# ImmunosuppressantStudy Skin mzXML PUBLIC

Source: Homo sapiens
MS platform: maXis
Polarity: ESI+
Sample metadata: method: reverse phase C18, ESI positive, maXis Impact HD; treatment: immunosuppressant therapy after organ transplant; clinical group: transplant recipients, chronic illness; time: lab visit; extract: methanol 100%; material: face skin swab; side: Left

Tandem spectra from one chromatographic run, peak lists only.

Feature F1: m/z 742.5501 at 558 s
vs [60-100%] at m/z 742.551.
m [5-25%] at m/z 309.277; 485.284.
w [0-5%] at m/z 283.264; 401.228; 173.147; 256.232; 739.577; 172.141; 177.111; 740.012; 227.201; 171.136; 397.367; 311.294; 486.288; 421.250; 739.504.

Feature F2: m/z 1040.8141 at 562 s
vs [60-100%] at m/z 283.262; 255.231; 311.293.
s [25-60%] at m/z 1040.812.
m [5-25%] at m/z 284.266; 312.298; 256.234; 299.256.
w [0-5%] at m/z 327.291; 355.317; 343.281; 131.035; 95.084; 285.271; 227.200; 371.311; 1037.772; 443.365.

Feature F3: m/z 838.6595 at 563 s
vs [60-100%] at m/z 227.200; 269.247.
m [5-25%] at m/z 270.251; 838.658; 228.204; 255.232; 241.215; 213.186; 283.261; 835.073; 297.280; 836.070.
w [0-5%] at m/z 271.228; 835.584; 311.292; 214.191; 401.329; 359.276.

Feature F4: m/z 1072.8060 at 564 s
vs [60-100%] at m/z 227.200; 283.263.
s [25-60%] at m/z 255.232.
m [5-25%] at m/z 1072.806; 284.267; 228.203; 256.235.
w [0-5%] at m/z 271.228; 359.276; 177.112; 327.288; 199.169; 183.173; 299.261; 311.293; 371.315; 315.252; 415.339.

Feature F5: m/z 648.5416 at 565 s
vs [60-100%] at m/z 311.295.
s [25-60%] at m/z 171.138.
m [5-25%] at m/z 255.231; 312.298; 283.264; 645.472; 646.474; 172.142; 227.203; 199.170; 361.238; 362.235; 149.094.
w [0-5%] at m/z 313.302; 133.086; 360.227; 193.125; 335.189.

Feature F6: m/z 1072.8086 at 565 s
vs [60-100%] at m/z 227.201; 283.264.
s [25-60%] at m/z 311.293; 199.169.
m [5-25%] at m/z 284.267; 1072.808; 255.233; 228.205; 312.297; 133.088.
w [0-5%] at m/z 271.232; 183.177; 327.288; 200.173; 285.269; 256.237; 360.283; 282.254.

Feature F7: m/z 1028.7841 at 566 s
vs [60-100%] at m/z 227.201; 283.264.
s [25-60%] at m/z 255.233; 1028.783.
m [5-25%] at m/z 284.267; 228.205; 199.169; 311.295; 256.236.
w [0-5%] at m/z 133.085; 359.280; 327.290; 271.227; 312.300; 285.271; 281.249; 200.173; 415.343.

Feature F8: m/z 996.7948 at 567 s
vs [60-100%] at m/z 283.264; 255.233; 311.295.
m [5-25%] at m/z 996.793; 312.298; 284.267; 256.236.
w [0-5%] at m/z 327.289; 992.730; 299.260; 285.269; 133.086; 993.723; 297.283; 443.377; 415.341; 211.207; 313.303.

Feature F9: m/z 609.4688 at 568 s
vs [60-100%] at m/z 609.469.
w [0-5%] at m/z 299.160; 283.261; 255.228; 607.491; 191.067; 296.161; 349.162; 133.103; 607.349; 329.209; 606.475; 607.396; 137.099; 165.053; 117.090; 229.207; 427.205.

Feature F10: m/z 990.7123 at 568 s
vs [60-100%] at m/z 990.713.
m [5-25%] at m/z 283.263; 284.266; 227.200; 228.205; 255.231.
w [0-5%] at m/z 256.235; 986.760; 285.268; 987.754; 229.206; 988.699; 257.240; 199.171; 988.763; 629.470; 286.270; 133.087.

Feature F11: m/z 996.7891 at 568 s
vs [60-100%] at m/z 311.294; 255.231; 283.263.
s [25-60%] at m/z 996.789.
m [5-25%] at m/z 312.297; 256.235; 284.266; 992.717; 313.299; 227.200.
w [0-5%] at m/z 285.268; 993.713; 388.314; 340.330; 339.328; 993.661; 371.317; 991.714.

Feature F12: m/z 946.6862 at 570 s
vs [60-100%] at m/z 946.687.
m [5-25%] at m/z 227.199; 283.263; 284.266.
w [0-5%] at m/z 228.204; 255.232; 256.233; 942.738; 285.267; 943.737; 229.206; 257.237.
